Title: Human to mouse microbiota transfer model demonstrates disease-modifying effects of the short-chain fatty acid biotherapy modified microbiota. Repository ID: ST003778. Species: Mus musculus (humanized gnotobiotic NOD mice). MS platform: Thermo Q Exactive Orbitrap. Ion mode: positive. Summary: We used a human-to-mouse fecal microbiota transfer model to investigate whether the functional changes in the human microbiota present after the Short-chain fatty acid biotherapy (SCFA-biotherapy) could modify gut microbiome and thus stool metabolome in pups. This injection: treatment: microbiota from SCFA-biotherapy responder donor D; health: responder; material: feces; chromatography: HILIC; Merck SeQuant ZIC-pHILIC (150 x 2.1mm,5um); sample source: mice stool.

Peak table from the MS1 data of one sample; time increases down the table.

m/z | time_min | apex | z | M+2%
246.0974 | 11.51 | 3.3e6 | - | -
180.0773 | 11.51 | 3.0e6 | - | -
263.0895 | 11.51 | 2.4e6 | - | -
382.1619 | 11.51 | 1.8e6 | - | -
305.1349 | 11.51 | 1.1e6 | - | -
202.1081 | 11.52 | 3.8e6 | - | -
241.1071 | 11.52 | 2.3e6 | - | -
276.1438 | 11.52 | 1.6e6 | - | -
159.0658 | 11.52 | 1.2e6 | - | -
206.0665 | 11.54 | 3.6e6 | - | -
224.0923 | 11.54 | 3.2e6 | - | -
286.1412 | 11.54 | 3.2e6 | - | -
219.0870 | 11.55 | 1.9e6 | - | -
277.1395 | 11.55 | 1.7e6 | - | -
221.0927 | 11.55 | 1.4e6 | - | -
241.0821 | 11.57 | 1.7e6 | - | -
298.1142 | 11.57 | 1.4e6 | - | -
349.1608 | 11.57 | 1.3e6 | - | -
227.0796 | 11.57 | 1.3e6 | - | -
320.1636 | 11.58 | 2.6e6 | - | -
140.0821 | 11.60 | 2.8e6 | - | -
391.1872 | 11.60 | 1.8e6 | - | -
173.0561 | 11.60 | 1.6e6 | - | -
203.1397 | 11.60 | 1.3e6 | - | -
145.0611 | 11.60 | 1.1e6 | - | -
315.1177 | 11.61 | 2.4e6 | - | -
189.1417 | 11.61 | 1.8e6 | - | -
254.1143 | 11.61 | 1.4e6 | - | -
144.0658 | 11.63 | 2.3e6 | - | -
245.0829 | 11.63 | 1.6e6 | - | -
276.1203 | 11.63 | 1.5e6 | - | -
332.1329 | 11.63 | 1.2e6 | - | -
186.0767 | 11.64 | 5.9e6 | - | -
303.0651 | 11.64 | 2.0e6 | - | -
176.1286 | 11.66 | 2.9e6 | - | -
173.1289 | 11.66 | 2.0e6 | - | -
170.9703 | 11.66 | 1.5e6 | - | -
385.1730 | 11.66 | 1.4e6 | - | -
417.1942 | 11.66 | 1.1e6 | - | -
293.1136 | 11.67 | 3.8e6 | - | -
414.2028 | 11.67 | 2.8e6 | 1 | 20
285.1440 | 11.67 | 1.7e6 | - | -
426.1889 | 11.67 | 1.1e6 | - | -
251.1030 | 11.69 | 3.8e6 | - | -
138.0552 | 11.69 | 3.0e6 | - | -
310.1767 | 11.69 | 1.4e6 | - | -
434.1658 | 11.69 | 1.1e6 | - | -
189.0762 | 11.70 | 5.2e6 | - | -
197.0927 | 11.70 | 2.5e6 | - | -
222.1341 | 11.70 | 1.7e6 | - | -
465.2717 | 11.70 | 1.1e6 | - | -
388.1223 | 11.70 | 1.1e6 | - | -
274.1044 | 11.72 | 3.4e6 | - | -
379.1980 | 11.72 | 3.1e6 | - | -
224.1133 | 11.72 | 2.8e6 | - | -
188.1034 | 11.72 | 2.1e6 | - | -
201.1071 | 11.72 | 1.8e6 | - | -
217.0690 | 11.72 | 1.4e6 | - | -
329.0844 | 11.72 | 1.3e6 | - | -
239.0897 | 11.72 | 1.2e6 | - | -
213.0876 | 11.73 | 2.3e6 | - | -
166.0502 | 11.73 | 1.2e6 | - | -
127.0393 | 11.73 | 1.2e6 | - | -
346.1614 | 11.73 | 1.1e6 | - | -
380.1964 | 11.75 | 1.4e6 | - | -
207.0870 | 11.75 | 1.3e6 | - | -
291.1321 | 11.75 | 1.1e6 | - | -
184.1086 | 11.77 | 4.1e6 | - | -
289.1126 | 11.77 | 1.7e6 | - | -
473.2837 | 11.77 | 1.3e6 | - | -
260.1446 | 11.77 | 1.1e6 | - | -
214.0915 | 11.78 | 1.1e6 | - | -
227.1144 | 11.80 | 2.6e6 | - | -
654.3101 | 11.80 | 1.6e6 | 1 | -
271.0929 | 11.80 | 1.3e6 | - | -
138.1029 | 11.80 | 1.1e6 | - | -
287.1372 | 11.81 | 2.0e6 | - | -
305.1231 | 11.81 | 1.6e6 | - | -
342.0801 | 11.81 | 1.3e6 | - | -
296.0858 | 11.81 | 1.2e6 | - | -
153.0411 | 11.81 | 1.1e6 | - | -
297.1056 | 11.83 | 4.0e6 | - | -
301.1151 | 11.83 | 3.7e6 | - | -
330.1157 | 11.83 | 3.6e6 | - | -
206.0451 | 11.83 | 2.9e6 | - | -
214.1080 | 11.83 | 2.3e6 | - | -
418.2305 | 11.83 | 1.3e6 | - | -
313.1034 | 11.83 | 1.2e6 | - | -
285.1573 | 11.83 | 1.2e6 | - | -
341.1844 | 11.83 | 1.1e6 | - | -
264.1088 | 11.84 | 5.6e6 | - | -
202.1192 | 11.84 | 2.7e6 | - | -
319.1506 | 11.84 | 1.7e6 | - | -
417.1924 | 11.84 | 1.3e6 | - | -
175.0719 | 11.86 | 3.3e6 | - | -
198.1243 | 11.86 | 2.1e6 | - | -
230.1395 | 11.87 | 3.9e6 | - | -
316.1374 | 11.87 | 2.5e6 | - | -
348.1771 | 11.87 | 1.3e6 | - | -
331.0992 | 11.87 | 1.2e6 | - | -
298.1284 | 11.87 | 1.2e6 | - | -
267.0979 | 11.89 | 1.4e6 | - | -
323.1605 | 11.89 | 1.1e6 | - | -
331.1624 | 11.90 | 5.4e6 | - | -
228.0985 | 11.90 | 3.7e6 | - | -
222.0548 | 11.90 | 2.3e6 | - | -
133.1168 | 11.90 | 1.9e6 | - | -
290.1593 | 11.90 | 1.2e6 | - | -
316.1022 | 11.92 | 2.3e6 | - | -
220.0821 | 11.92 | 1.7e6 | - | -
323.1243 | 11.92 | 1.2e6 | - | -
294.1206 | 11.93 | 5.4e6 | - | -
216.0873 | 11.93 | 3.4e6 | - | -
288.2041 | 11.93 | 2.6e6 | - | -
301.1386 | 11.93 | 1.6e6 | - | -
419.1785 | 11.93 | 1.3e6 | - | -
264.1449 | 11.93 | 1.1e6 | - | -
323.0964 | 11.95 | 2.2e6 | - | -
313.1523 | 11.98 | 3.2e6 | - | -
416.2621 | 11.98 | 1.5e6 | - | -
298.1399 | 11.98 | 1.4e6 | - | -
440.1711 | 11.98 | 1.2e6 | - | -
238.0715 | 11.99 | 4.4e6 | 1 | -
209.1396 | 11.99 | 2.4e6 | 2 | -
292.1033 | 12.01 | 4.4e6 | - | -
183.0659 | 12.01 | 3.1e6 | - | -
336.0672 | 12.01 | 2.5e6 | - | -
304.1389 | 12.01 | 1.8e6 | - | -
284.1248 | 12.01 | 1.4e6 | - | -
366.1293 | 12.01 | 1.1e6 | - | -
165.0552 | 12.02 | 3.1e6 | - | -
144.0771 | 12.02 | 2.2e6 | - | -
253.0821 | 12.02 | 1.7e6 | - | -
234.0778 | 12.04 | 3.0e6 | 1 | -
347.1246 | 12.04 | 2.4e6 | - | -
427.1837 | 12.04 | 1.3e6 | - | -
299.1604 | 12.04 | 1.2e6 | - | -
168.0660 | 12.06 | 5.5e6 | - | -
214.0712 | 12.06 | 3.1e6 | - | -
104.0708 | 12.06 | 1.7e6 | - | -
358.1623 | 12.06 | 1.3e6 | - | -
154.0503 | 12.07 | 1.8e6 | - | -
401.1678 | 12.07 | 1.5e6 | - | -
224.0557 | 12.07 | 1.4e6 | - | -
386.1493 | 12.07 | 1.2e6 | - | -
213.1240 | 12.09 | 5.2e6 | 1 | -
363.1405 | 12.09 | 2.1e6 | - | -
330.1539 | 12.10 | 5.0e6 | - | -
399.1865 | 12.10 | 2.4e6 | - | -
170.0929 | 12.10 | 2.3e6 | - | -
217.1553 | 12.10 | 2.1e6 | - | -
285.0546 | 12.10 | 1.4e6 | - | -
309.1439 | 12.12 | 1.1e6 | - | -
187.0720 | 12.13 | 4.1e6 | - | -
331.1286 | 12.13 | 1.9e6 | - | -
352.1505 | 12.13 | 1.9e6 | - | -
355.1630 | 12.13 | 1.7e6 | - | -
185.0927 | 12.13 | 1.6e6 | - | -
295.0919 | 12.13 | 1.5e6 | - | -
204.1237 | 12.15 | 5.0e6 | - | -
260.1974 | 12.15 | 3.0e6 | - | -
261.1089 | 12.15 | 1.8e6 | - | -
159.0769 | 12.15 | 1.7e6 | - | -
218.1392 | 12.15 | 1.3e6 | - | -
235.1080 | 12.15 | 1.1e6 | - | -
345.2249 | 12.15 | 1.1e6 | - | -
404.1656 | 12.16 | 1.1e6 | - | -
287.1601 | 12.18 | 2.6e6 | - | -
196.0611 | 12.18 | 2.4e6 | - | -
246.0613 | 12.18 | 1.2e6 | - | -
267.1209 | 12.18 | 1.2e6 | - | -
310.1148 | 12.19 | 2.7e6 | - | -
279.1321 | 12.19 | 1.7e6 | - | -
203.1033 | 12.21 | 5.7e6 | - | -
271.1410 | 12.21 | 5.0e6 | 1 | -
204.0983 | 12.21 | 1.7e6 | - | -
316.1517 | 12.21 | 1.6e6 | - | -
275.0746 | 12.22 | 1.9e6 | - | -
398.1403 | 12.22 | 1.5e6 | - | -
164.0460 | 12.24 | 1.7e6 | - | -
276.1077 | 12.24 | 1.6e6 | - | -
374.0412 | 12.24 | 1.1e6 | - | -
304.1527 | 12.25 | 2.9e6 | - | -
447.1586 | 12.25 | 1.8e6 | - | -
228.0332 | 12.25 | 1.7e6 | - | -
163.0605 | 12.25 | 1.3e6 | - | -
341.1477 | 12.27 | 2.7e6 | - | -
147.0767 | 12.27 | 2.0e6 | - | -
222.0769 | 12.27 | 1.8e6 | - | -
181.0977 | 12.27 | 1.5e6 | - | -
195.0247 | 12.27 | 1.5e6 | - | -
442.1926 | 12.27 | 1.5e6 | - | -
410.1663 | 12.27 | 1.4e6 | - | -
383.0431 | 12.27 | 1.3e6 | - | -
374.2391 | 12.27 | 1.3e6 | - | -
346.1613 | 12.27 | 1.2e6 | - | -
391.1825 | 12.27 | 1.1e6 | - | -
318.0815 | 12.28 | 5.1e6 | - | -
203.1396 | 12.28 | 4.0e6 | - | -
200.0924 | 12.28 | 3.2e6 | - | -
348.1419 | 12.28 | 2.0e6 | - | -
425.1770 | 12.28 | 1.9e6 | - | -
247.0797 | 12.28 | 1.4e6 | - | -
215.1395 | 12.30 | 3.0e6 | - | -
336.1648 | 12.31 | 2.8e6 | - | -
388.2557 | 12.31 | 2.7e6 | - | -
257.0748 | 12.31 | 2.5e6 | - | -
193.0903 | 12.31 | 1.6e6 | - | -
242.1141 | 12.33 | 3.6e6 | - | -
254.1503 | 12.33 | 2.1e6 | - | -
348.0991 | 12.33 | 1.9e6 | - | -
224.1286 | 12.33 | 1.2e6 | - | -
245.1501 | 12.34 | 4.8e6 | 1 | -
263.1124 | 12.34 | 1.9e6 | - | -
340.1617 | 12.34 | 1.9e6 | - | -
332.1707 | 12.34 | 1.5e6 | - | -
194.1030 | 12.34 | 1.3e6 | - | -
433.0394 | 12.34 | 1.3e6 | - | -
207.0982 | 12.34 | 1.2e6 | - | -
280.1043 | 12.34 | 1.1e6 | - | -
288.1913 | 12.36 | 2.3e6 | - | -
203.0534 | 12.36 | 2.2e6 | - | -
257.1132 | 12.36 | 2.1e6 | - | -
360.1652 | 12.36 | 1.7e6 | - | -
225.0743 | 12.36 | 1.7e6 | - | -
318.1672 | 12.36 | 1.5e6 | - | -
234.9182 | 12.36 | 1.2e6 | - | -
274.1402 | 12.37 | 4.9e6 | - | -
291.1553 | 12.37 | 3.7e6 | - | -
399.1789 | 12.37 | 2.1e6 | - | -
339.1548 | 12.37 | 1.8e6 | - | -
317.1341 | 12.37 | 1.5e6 | - | -
247.1407 | 12.37 | 1.3e6 | - | -
150.9981 | 12.37 | 1.2e6 | - | -
372.1954 | 12.37 | 1.1e6 | - | -
409.1818 | 12.39 | 2.5e6 | - | -
177.0875 | 12.39 | 2.1e6 | - | -
357.1786 | 12.40 | 3.7e6 | 1 | -
199.0702 | 12.40 | 1.5e6 | - | -
240.0975 | 12.40 | 1.5e6 | - | -
313.1529 | 12.40 | 1.1e6 | - | -
197.0796 | 12.42 | 1.3e6 | - | -
202.0712 | 12.43 | 5.2e6 | - | -
206.0664 | 12.43 | 2.9e6 | - | -
314.1717 | 12.43 | 1.9e6 | - | -
231.1708 | 12.43 | 1.6e6 | - | -
291.1190 | 12.45 | 2.3e6 | - | -
425.2400 | 12.45 | 2.2e6 | - | -
174.0391 | 12.46 | 4.4e6 | - | -
258.1338 | 12.46 | 3.8e6 | - | -
216.1236 | 12.46 | 2.4e6 | - | -
234.1342 | 12.46 | 1.9e6 | - | -
262.0922 | 12.46 | 1.4e6 | - | -
275.1604 | 12.46 | 1.2e6 | - | -
323.1605 | 12.46 | 1.1e6 | - | -
309.1294 | 12.46 | 1.1e6 | - | -
240.1234 | 12.48 | 5.1e6 | - | -
211.1062 | 12.48 | 3.4e6 | - | -
371.1434 | 12.50 | 2.2e6 | - | -
403.1823 | 12.50 | 1.5e6 | - | -
288.1206 | 12.50 | 1.3e6 | - | -
565.1563 | 12.51 | 3.6e6 | - | -
253.1551 | 12.51 | 3.1e6 | - | -
173.0561 | 12.51 | 2.0e6 | - | -
587.1377 | 12.51 | 1.2e6 | - | -
252.0967 | 12.51 | 1.1e6 | - | -
148.0971 | 12.53 | 3.7e6 | - | -
168.9464 | 12.53 | 2.4e6 | - | -
266.1119 | 12.53 | 2.0e6 | - | -
219.1343 | 12.53 | 2.0e6 | - | -
307.0928 | 12.53 | 1.8e6 | - | -
195.0383 | 12.53 | 1.6e6 | - | -
276.1440 | 12.53 | 1.5e6 | - | -
359.1611 | 12.53 | 1.2e6 | - | -
146.1179 | 12.54 | 3.4e6 | - | -
334.1252 | 12.54 | 2.9e6 | - | -
373.2085 | 12.54 | 1.8e6 | - | -
345.1292 | 12.54 | 1.8e6 | - | -
343.1630 | 12.56 | 3.1e6 | - | -
171.1131 | 12.56 | 2.2e6 | - | -
367.1509 | 12.56 | 1.8e6 | - | -
345.1778 | 12.56 | 1.7e6 | - | -
401.2148 | 12.56 | 1.3e6 | - | -
200.1764 | 12.57 | 2.1e6 | - | -
340.1247 | 12.57 | 1.6e6 | - | -
358.1365 | 12.57 | 1.5e6 | - | -
285.0830 | 12.57 | 1.4e6 | - | -
363.1768 | 12.57 | 1.2e6 | - | -
315.1188 | 12.57 | 1.2e6 | - | -
167.0819 | 12.57 | 1.1e6 | - | -
116.0374 | 12.59 | 2.4e6 | - | -
305.0846 | 12.59 | 1.9e6 | - | -
566.1591 | 12.59 | 1.3e6 | - | -
116.1058 | 12.59 | 1.3e6 | - | -
407.1661 | 12.60 | 4.7e6 | 1 | 21
366.1297 | 12.60 | 1.3e6 | - | -
341.1335 | 12.60 | 1.2e6 | - | -
411.0574 | 12.62 | 3.2e6 | - | -
259.1655 | 12.62 | 2.7e6 | - | -
427.2451 | 12.62 | 1.3e6 | - | -
114.0663 | 12.62 | 1.1e6 | - | -
475.3262 | 12.63 | 3.4e6 | - | -
383.1543 | 12.63 | 2.5e6 | 1 | -
361.2084 | 12.63 | 1.8e6 | - | -
160.0349 | 12.63 | 1.4e6 | - | -
273.0020 | 12.63 | 1.3e6 | - | -
308.1609 | 12.63 | 1.3e6 | - | -
316.0860 | 12.63 | 1.1e6 | - | -
268.0927 | 12.65 | 5.3e6 | - | -
138.0527 | 12.65 | 4.6e6 | - | -
322.1883 | 12.65 | 4.3e6 | - | -
306.0810 | 12.65 | 2.9e6 | - | -
289.1389 | 12.65 | 2.8e6 | - | -
295.1274 | 12.65 | 2.2e6 | - | -
324.1160 | 12.65 | 1.3e6 | - | -
383.2294 | 12.65 | 1.2e6 | - | -
196.0974 | 12.66 | 5.2e6 | 1 | -
132.0657 | 12.66 | 1.3e6 | - | -
217.1550 | 12.66 | 1.2e6 | - | -
369.1649 | 12.66 | 1.2e6 | - | -
302.1359 | 12.68 | 4.6e6 | - | -
390.1877 | 12.68 | 1.6e6 | - | -
312.1561 | 12.68 | 1.1e6 | - | -
224.0557 | 12.69 | 5.0e6 | - | -
354.0575 | 12.69 | 3.5e6 | - | -
327.1582 | 12.69 | 1.8e6 | - | -
339.1186 | 12.69 | 1.5e6 | - | -
274.0414 | 12.69 | 1.2e6 | - | -
116.0892 | 12.69 | 1.2e6 | - | -
376.0400 | 12.69 | 1.1e6 | - | -
246.0376 | 12.71 | 4.8e6 | - | -
173.0925 | 12.71 | 3.3e6 | - | -
116.0383 | 12.71 | 2.6e6 | - | -
340.1869 | 12.71 | 2.5e6 | - | -
224.0923 | 12.71 | 2.3e6 | - | -
200.0275 | 12.71 | 2.2e6 | - | -
247.1655 | 12.71 | 2.0e6 | - | -
116.0510 | 12.71 | 1.4e6 | - | -
240.1347 | 12.71 | 1.3e6 | - | -
116.0819 | 12.72 | 5.6e6 | - | -
362.1753 | 12.72 | 3.9e6 | - | -
116.0870 | 12.72 | 3.7e6 | - | -
245.1136 | 12.72 | 3.6e6 | - | -
117.0682 | 12.72 | 3.4e6 | - | -
701.4939 | 12.72 | 2.2e6 | - | -
214.1189 | 12.72 | 2.2e6 | - | -
294.1817 | 12.72 | 1.9e6 | - | -
387.1768 | 12.72 | 1.3e6 | - | -
195.1132 | 12.72 | 1.3e6 | - | -
252.0594 | 12.74 | 3.1e6 | - | -
513.2676 | 12.74 | 1.4e6 | - | -
191.1477 | 12.74 | 1.2e6 | - | -
116.0638 | 12.75 | 3.1e6 | - | -
299.1363 | 12.75 | 3.0e6 | - | -
230.1028 | 12.75 | 2.3e6 | - | -
278.0641 | 12.75 | 2.0e6 | - | -
247.0580 | 12.75 | 1.6e6 | - | -
379.1712 | 12.75 | 1.6e6 | - | -
349.1610 | 12.75 | 1.1e6 | - | -
205.0823 | 12.77 | 3.7e6 | - | -
432.1722 | 12.77 | 1.7e6 | - | -
172.0720 | 12.77 | 1.6e6 | - | -
345.0794 | 12.77 | 1.3e6 | - | -
180.0871 | 12.78 | 3.6e6 | - | -
344.1943 | 12.78 | 2.5e6 | - | -
357.1411 | 12.78 | 2.1e6 | - | -
337.1620 | 12.78 | 2.0e6 | - | -
257.1373 | 12.78 | 2.0e6 | - | -
175.0799 | 12.78 | 1.7e6 | - | -
421.1630 | 12.78 | 1.3e6 | - | -
299.1600 | 12.78 | 1.1e6 | - | -
175.0602 | 12.80 | 2.0e6 | - | -
372.1418 | 12.80 | 1.2e6 | - | -
189.0874 | 12.81 | 5.2e6 | - | -
215.0531 | 12.81 | 4.7e6 | - | -
365.1736 | 12.81 | 3.8e6 | 1 | -
245.0638 | 12.81 | 3.1e6 | - | -
437.1274 | 12.81 | 2.7e6 | - | -
186.1129 | 12.81 | 2.1e6 | - | -
317.2188 | 12.81 | 1.4e6 | - | -
389.1675 | 12.81 | 1.1e6 | - | -
143.0818 | 12.83 | 3.6e6 | - | -
210.1129 | 12.83 | 2.2e6 | - | -
349.1120 | 12.83 | 2.1e6 | - | -
465.2101 | 12.83 | 2.1e6 | - | -
243.0972 | 12.83 | 1.8e6 | - | -
298.1288 | 12.83 | 1.5e6 | - | -
304.1022 | 12.83 | 1.5e6 | - | -
193.0903 | 12.83 | 1.5e6 | - | -
332.1464 | 12.83 | 1.4e6 | - | -
176.6031 | 12.83 | 1.2e6 | - | -
223.0818 | 12.83 | 1.1e6 | - | -
240.1086 | 12.84 | 2.1e6 | - | -
391.1866 | 12.84 | 2.1e6 | - | -
165.0956 | 12.84 | 1.9e6 | - | -
344.1548 | 12.84 | 1.2e6 | - | -
259.0925 | 12.86 | 2.2e6 | - | -
281.6353 | 12.86 | 2.0e6 | - | -
303.1549 | 12.86 | 1.2e6 | - | -
430.1932 | 12.86 | 1.1e6 | - | -
